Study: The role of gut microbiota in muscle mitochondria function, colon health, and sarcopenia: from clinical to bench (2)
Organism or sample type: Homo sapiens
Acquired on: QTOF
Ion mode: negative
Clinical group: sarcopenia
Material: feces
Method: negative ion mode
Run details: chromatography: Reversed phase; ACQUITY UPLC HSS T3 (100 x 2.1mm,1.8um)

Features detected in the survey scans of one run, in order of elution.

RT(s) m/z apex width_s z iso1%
468 194.082 3.1e2 2 - -
468 447.274 2.9e2 2 - -
469 364.938 3.2e2 21 - -
470 349.214 6.5e2 3 - -
470 376.233 5.8e2 3 - -
470 102.924 3.0e2 5 - -
471 171.103 3.0e2 7 - -
471 210.949 6.7e2 22 - -
472 452.265 4.8e2 2 - -
472 355.284 3.8e2 2 - -
472 425.245 8.5e2 3 - -
473 418.278 7.3e2 4 - -
473 417.264 5.5e2 3 - -
473 279.767 3.0e2 7 - -
473 521.294 2.5e2 2 - -
474 415.305 7.6e2 4 - -
474 425.290 2.8e2 4 - -
474 535.299 4.7e2 2 - -
475 170.887 7.2e2 36 - -
475 230.184 6.0e2 18 - -
475 457.283 5.6e2 4 - -
475 119.947 3.4e2 3 - -
475 176.837 4.3e2 10 - -
475 529.866 4.1e2 51 - -
475 222.829 3.4e2 4 - -
476 218.876 7.7e2 35 - -
476 295.190 2.6e2 2 - -
476 223.206 9.7e2 4 - -
477 227.165 1.3e3 42 - -
477 450.261 6.9e2 8 - -
477 408.250 4.9e2 3 - -
477 160.935 3.1e2 2 - -
477 553.316 3.0e2 15 - -
477 277.769 3.0e2 17 - -
477 199.902 3.6e2 26 - -
478 176.837 3.3e2 11 - -
479 496.218 4.7e2 5 - -
479 145.865 3.4e2 18 - -
479 211.000 2.9e2 9 - -
479 241.216 1.2e3 5 - -
